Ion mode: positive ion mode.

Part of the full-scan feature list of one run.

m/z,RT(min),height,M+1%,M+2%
155.002,5.17,1.4e1,-,-
799.165,5.18,5.0e1,-,-
139.983,5.18,1.0e1,-,-
117.932,5.18,7.2e0,-,-
112.015,5.19,1.8e1,-,-
115.971,5.21,1.4e1,-,-
114.972,5.22,1.2e1,-,-
169.976,5.23,1.6e1,-,-
100.510,5.24,1.3e1,-,-
105.037,5.25,1.3e1,-,-
102.092,5.26,2.0e1,-,-
100.506,5.26,1.3e1,-,-
145.927,5.28,9.1e0,-,-
590.079,5.29,2.5e1,-,-
158.003,5.29,1.9e1,-,-
130.009,5.29,1.2e1,-,-
496.346,5.29,1.1e1,-,-
143.958,5.29,1.0e1,-,-
141.961,5.30,5.5e1,-,-
110.017,5.30,1.8e1,-,-
831.171,5.31,1.6e1,-,-
507.116,5.33,2.3e1,-,-
133.102,5.34,1.9e1,-,-
195.138,5.35,1.6e1,-,-
102.017,5.36,8.1e0,-,-
114.967,5.37,1.2e1,-,-
111.982,5.38,2.0e1,-,-
158.001,5.39,1.9e1,-,-
159.963,5.39,1.3e1,-,-
771.203,5.39,9.1e0,-,-
520.224,5.40,1.3e1,-,-
139.984,5.40,1.2e1,-,-
142.967,5.40,1.1e1,-,-
100.510,5.41,1.4e1,-,-
112.017,5.42,2.2e1,-,-
130.965,5.44,6.0e1,-,-
186.960,5.44,4.2e1,-,-
110.019,5.45,1.9e1,-,-
117.938,5.45,9.4e0,-,-
156.969,5.46,1.0e1,-,-
186.956,5.47,3.8e1,-,-
159.966,5.48,1.5e1,-,-
102.092,5.49,1.3e1,-,-
744.196,5.51,2.4e1,-,-
112.014,5.51,2.0e1,-,-
117.962,5.52,8.1e0,-,-
745.191,5.53,3.1e1,65,-
236.942,5.53,1.3e1,-,-
114.968,5.53,1.1e1,-,-
111.019,5.54,5.4e1,-,-
771.198,5.54,1.9e1,-,-
130.968,5.55,5.7e1,-,-
139.020,5.56,9.1e0,-,-
836.264,5.56,8.1e0,-,-
112.015,5.57,3.0e1,-,-
143.038,5.59,1.1e1,-,-
159.967,5.62,1.6e1,-,-
660.206,5.63,3.2e1,-,-
102.092,5.63,1.8e1,-,-
154.999,5.63,1.7e1,-,-
139.965,5.63,8.6e0,-,-
102.013,5.63,7.5e0,-,-
720.225,5.64,1.8e1,-,-
493.127,5.64,1.3e1,-,-
599.300,5.65,4.5e1,-,-
114.970,5.65,1.4e1,-,-
115.970,5.65,1.0e1,-,-
661.192,5.65,9.1e0,-,-
128.952,5.67,5.8e1,-,-
115.964,5.67,1.6e1,-,-
158.000,5.67,1.5e1,-,-
139.025,5.67,7.1e0,-,-
110.015,5.68,1.2e1,-,-
799.173,5.68,7.1e0,-,-
186.958,5.69,3.7e1,-,-
130.965,5.70,5.7e1,-,-
102.088,5.70,1.5e1,-,-
158.006,5.71,1.8e1,-,-
169.976,5.71,1.6e1,-,-
111.514,5.71,8.1e0,-,-
156.969,5.72,1.1e1,-,-
236.172,5.73,9.1e0,-,-
114.971,5.74,1.3e1,-,-
130.003,5.74,1.0e1,-,-
171.992,5.77,1.4e1,-,-
141.959,5.78,5.6e1,-,-
331.081,5.78,3.1e1,-,-
158.003,5.78,1.8e1,-,-
330.080,5.80,2.1e1,-,-
102.011,5.81,9.1e0,-,-
186.955,5.83,4.5e1,-,-
236.938,5.83,8.1e0,-,-
201.008,5.85,8.1e0,-,-
141.959,5.86,5.7e1,-,-
102.094,5.86,1.5e1,-,-
149.951,5.87,9.1e0,-,-
115.965,5.89,1.9e1,-,-
241.885,5.89,9.1e0,-,-
237.961,5.89,4.8e1,-,-
139.039,5.89,4.2e1,-,-
111.983,5.89,2.0e1,-,-
169.972,5.89,1.8e1,-,-
358.142,5.93,4.3e1,-,-
100.509,5.93,1.8e1,-,-
117.936,5.93,7.9e0,-,-
186.956,5.94,4.7e1,-,-
156.961,5.95,1.0e1,-,-
111.978,5.97,1.7e1,-,-
128.949,5.99,5.1e1,-,-
114.968,6.00,1.3e1,-,-
211.128,6.00,3.5e1,-,-
112.017,6.01,2.6e1,-,-
169.976,6.02,1.7e1,-,-
699.192,6.05,5.8e1,-,-
807.347,6.05,1.3e1,-,-
149.950,6.05,9.1e0,-,-
110.018,6.06,2.2e1,-,-
241.893,6.06,1.0e1,-,-
659.191,6.08,2.8e1,-,-
139.988,6.08,1.6e1,-,-
140.961,6.09,7.2e0,-,-
158.001,6.10,2.2e1,-,-
671.203,6.10,8.1e0,-,-
126.961,6.11,1.0e1,-,-
145.930,6.12,1.6e1,-,-
208.948,6.13,1.1e1,-,-
689.206,6.14,4.1e1,-,-
102.092,6.14,1.9e1,-,-
241.881,6.16,9.1e0,-,-
111.518,6.16,9.1e0,-,-
100.510,6.16,1.6e1,-,-
149.955,6.16,9.3e0,-,-
159.960,6.17,1.2e1,-,-
158.007,6.21,1.5e1,-,-
171.991,6.21,1.5e1,-,-
130.966,6.22,6.0e1,-,-
182.984,6.23,1.8e1,-,-
111.519,6.23,1.3e1,-,-
112.959,6.24,1.4e1,-,-
126.956,6.24,1.0e1,-,-
169.988,6.24,9.1e0,-,-
128.953,6.25,6.3e1,-,-
128.951,6.26,5.8e1,-,-
115.968,6.26,1.9e1,-,-
114.974,6.27,1.4e1,-,-
143.961,6.27,1.1e1,-,-
430.130,6.31,3.3e1,-,-
100.507,6.32,2.0e1,-,-
161.129,6.32,1.1e1,-,-
301.252,6.33,1.8e1,-,-
669.171,6.35,2.3e1,-,-
115.964,6.36,2.1e1,-,-
130.006,6.36,8.1e0,-,-
139.992,6.37,1.2e1,-,-
115.960,6.38,1.5e1,-,-
547.288,6.40,3.4e1,-,-
117.934,6.40,1.1e1,-,-
241.878,6.40,1.0e1,-,-
169.978,6.41,1.8e1,-,-
171.996,6.44,1.7e1,-,-
100.508,6.44,1.7e1,-,-
159.968,6.44,1.4e1,-,-
130.008,6.44,1.1e1,-,-
114.972,6.44,1.1e1,-,-
749.222,6.45,9.1e0,-,-
139.986,6.47,1.2e1,-,-
110.019,6.48,2.4e1,-,-
154.991,6.48,1.8e1,-,-
102.090,6.48,1.8e1,-,-
117.959,6.48,8.1e0,-,-
201.011,6.49,9.1e0,-,-
258.897,6.52,1.0e1,-,-
186.959,6.53,4.7e1,-,-
110.017,6.53,1.8e1,-,-
117.929,6.54,1.1e1,-,-
143.958,6.55,1.7e1,-,-
156.963,6.55,1.3e1,-,-
100.510,6.55,1.3e1,-,-
102.094,6.55,1.7e1,-,-
111.981,6.60,2.4e1,-,-
102.014,6.60,1.3e1,-,-
258.885,6.60,1.0e1,-,-
110.019,6.61,2.0e1,-,-
800.299,6.62,2.3e1,-,-
567.312,6.62,2.3e1,-,-
145.931,6.62,1.8e1,-,-
171.991,6.62,1.7e1,-,-
550.310,6.63,1.5e1,-,-
117.962,6.63,8.1e0,-,-
169.978,6.64,1.5e1,-,-
156.967,6.65,1.1e1,-,-
130.968,6.66,5.7e1,-,-
157.999,6.68,2.0e1,-,-
159.965,6.72,2.0e1,-,-
111.980,6.73,2.1e1,-,-
114.967,6.73,1.0e1,-,-
143.954,6.77,1.3e1,-,-
110.019,6.78,2.1e1,-,-
158.004,6.78,1.6e1,-,-
128.951,6.79,5.8e1,11,-
186.956,6.79,4.4e1,-,-
114.971,6.79,1.2e1,-,-
171.992,6.80,1.5e1,-,-
169.979,6.81,2.2e1,-,-
112.955,6.81,1.3e1,-,-
100.508,6.84,2.0e1,-,-
258.892,6.84,1.3e1,-,-
110.016,6.86,2.5e1,-,-
158.007,6.87,2.1e1,-,-
115.967,6.89,1.8e1,-,-
241.882,6.90,1.5e1,-,-
141.962,6.91,6.3e1,-,-
114.976,6.91,1.5e1,-,-
156.971,6.92,1.4e1,-,-
169.978,6.93,1.5e1,-,-
159.964,6.93,1.5e1,-,-
186.959,6.94,5.7e1,-,-
126.967,6.97,7.4e0,-,-
285.165,6.98,1.0e1,-,-
117.960,6.98,9.1e0,-,-
112.518,6.98,8.1e0,-,-
111.516,6.98,1.1e1,-,-
599.300,6.99,5.7e1,-,-
111.983,6.99,2.5e1,-,-
145.930,6.99,1.9e1,-,-
113.013,6.99,8.1e0,-,-
130.009,7.02,1.1e1,-,-
154.995,7.03,2.0e1,-,-
139.983,7.03,1.7e1,-,-
140.994,7.04,1.1e1,-,-
143.960,7.05,1.2e1,-,-
241.879,7.07,1.4e1,-,-
111.520,7.07,1.0e1,-,-
182.981,7.08,2.3e1,-,-
159.962,7.09,1.4e1,-,-
171.995,7.09,1.3e1,-,-
145.927,7.12,1.5e1,-,-
114.970,7.12,1.5e1,-,-
549.137,7.12,1.1e1,-,-
169.978,7.14,1.5e1,-,-
374.285,7.15,4.8e1,-,-
213.154,7.15,2.1e1,-,-
159.962,7.15,1.6e1,-,-
360.278,7.16,4.5e1,-,-
159.117,7.16,4.1e1,-,-
257.194,7.16,2.9e1,-,-
177.122,7.16,2.8e1,-,-
679.426,7.16,2.1e1,-,-
135.117,7.16,1.8e1,-,-
265.228,7.16,9.1e0,-,-
167.137,7.16,7.1e0,-,-
346.255,7.17,3.0e1,-,-
387.143,7.17,2.0e1,-,-
142.962,7.17,1.0e1,-,-
102.090,7.20,1.7e1,-,-
143.953,7.20,1.1e1,-,-
102.018,7.20,7.8e0,-,-
128.952,7.20,5.6e1,-,-
139.988,7.20,1.9e1,-,-
315.226,7.20,1.1e1,-,-
137.980,7.20,7.1e0,-,-
100.507,7.21,2.3e1,-,-
115.966,7.21,2.1e1,-,-
130.011,7.25,7.2e0,-,-
169.980,7.26,1.3e1,-,-
102.093,7.27,1.6e1,-,-
147.961,7.27,8.1e0,-,-
114.971,7.28,1.7e1,-,-
158.001,7.28,1.5e1,-,-
113.014,7.29,9.1e0,-,-
143.964,7.31,1.5e1,-,-
145.931,7.31,1.4e1,-,-
241.885,7.34,1.9e1,-,-
139.988,7.35,1.8e1,-,-
112.961,7.37,2.1e1,-,-
130.005,7.37,1.3e1,-,-
112.519,7.37,1.2e1,-,-
527.132,7.37,9.1e0,-,-
111.518,7.37,1.1e1,-,-
100.010,7.37,7.1e0,-,-
186.957,7.38,4.9e1,-,-
169.984,7.39,1.6e1,-,-
236.937,7.39,1.0e1,-,-
137.986,7.39,8.1e0,-,-
258.884,7.40,1.4e1,-,-
128.950,7.41,6.0e1,-,-
111.982,7.41,2.4e1,-,-
126.954,7.41,8.1e0,-,-
158.005,7.42,2.0e1,-,-
143.961,7.42,1.2e1,-,-
159.964,7.43,1.5e1,-,-
165.984,7.43,7.1e0,-,-
140.997,7.46,9.1e0,-,-
147.967,7.46,8.1e0,-,-
114.968,7.48,1.5e1,-,-
171.995,7.48,1.4e1,-,-
149.954,7.48,9.1e0,-,-
111.985,7.50,2.7e1,-,-
182.982,7.50,1.6e1,-,-
186.956,7.51,4.1e1,-,-
169.979,7.51,1.9e1,-,-
201.008,7.51,1.0e1,-,-
258.892,7.51,8.1e0,-,-
147.116,7.52,3.7e1,-,-
238.073,7.52,2.6e1,-,-
158.009,7.52,1.4e1,-,-
139.988,7.53,1.6e1,-,-
143.961,7.54,1.5e1,-,-
241.886,7.54,1.3e1,-,-
325.104,7.58,1.3e1,-,-
386.163,7.59,2.8e1,-,-
264.072,7.59,1.3e1,-,-
177.129,7.59,5.0e1,-,-
719.405,7.59,4.8e1,-,-
213.146,7.59,4.1e1,-,-
718.415,7.59,3.6e1,-,-
196.145,7.59,3.5e1,-,-
712.397,7.59,2.4e1,-,-
133.101,7.59,2.3e1,-,-
259.207,7.59,2.0e1,-,-
364.153,7.59,7.1e0,-,-
387.168,7.60,5.7e1,-,-
267.067,7.60,5.1e1,-,-
159.114,7.60,2.9e1,-,-
179.144,7.60,2.2e1,-,-
167.140,7.60,2.2e1,-,-
151.114,7.60,1.1e1,-,-
117.933,7.60,8.1e0,-,-
102.013,7.62,9.1e0,-,-
115.965,7.63,2.2e1,-,-
112.959,7.63,2.1e1,-,-
165.124,7.63,2.1e1,-,-
117.954,7.64,1.0e1,-,-
158.000,7.66,1.9e1,-,-
159.963,7.66,1.7e1,-,-
158.008,7.67,2.0e1,-,-
133.098,7.68,2.1e1,-,-
119.085,7.70,3.7e1,-,-
137.132,7.70,3.3e1,-,-
105.067,7.70,1.7e1,-,-
273.079,7.70,3.5e1,-,-
107.079,7.70,9.3e0,-,-
145.931,7.73,1.4e1,-,-
114.968,7.73,1.1e1,-,-
111.521,7.74,1.4e1,-,-
102.019,7.75,9.1e0,-,-
128.952,7.76,6.4e1,-,-
115.965,7.76,2.5e1,-,-
241.879,7.76,1.6e1,-,-
145.925,7.76,1.2e1,-,-
149.951,7.80,1.4e1,-,-
110.018,7.81,2.7e1,-,-
169.981,7.81,1.6e1,-,-
111.985,7.81,2.9e1,-,-
171.993,7.81,1.6e1,-,-
112.521,7.81,9.4e0,-,-
145.938,7.82,2.0e1,-,-
158.002,7.83,1.5e1,-,-
467.276,7.85,1.5e1,-,-
113.013,7.85,8.0e0,-,-
159.968,7.86,1.9e1,-,-
156.967,7.87,1.4e1,-,-
115.963,7.88,2.8e1,-,-
143.962,7.89,1.3e1,-,-
201.007,7.90,8.1e0,-,-
112.515,7.91,1.0e1,-,-
102.094,7.92,1.2e1,-,-
199.997,7.92,8.1e0,-,-
679.267,7.92,2.5e1,-,-
257.228,7.93,5.0e1,-,-
682.265,7.93,1.9e1,-,-
319.270,7.93,9.1e0,-,-
139.992,7.94,2.1e1,-,-
111.517,7.94,1.6e1,-,-
608.312,7.94,1.3e1,-,-
513.275,7.95,2.6e1,-,-
641.251,7.95,1.8e1,-,-
312.120,7.97,1.8e1,-,-
636.225,7.97,1.7e1,-,-
547.279,7.97,1.6e1,-,-
143.960,7.97,1.0e1,-,-
169.981,7.97,2.3e1,-,-
102.088,7.99,9.7e0,-,-
112.970,8.01,1.5e1,-,-
154.994,8.03,2.1e1,-,-
199.990,8.03,8.1e0,-,-
182.981,8.03,2.3e1,-,-
142.982,8.03,8.0e0,-,-
110.017,8.05,2.8e1,-,-
171.990,8.05,1.9e1,-,-
157.999,8.06,2.2e1,-,-
241.883,8.06,1.9e1,-,-
117.934,8.06,9.1e0,-,-
149.954,8.06,8.1e0,-,-
131.969,8.09,1.0e1,-,-
140.996,8.09,8.0e0,-,-
139.020,8.10,8.9e0,-,-
185.979,8.10,8.1e0,-,-
185.986,8.12,8.1e0,-,-
184.989,8.14,1.4e1,-,-
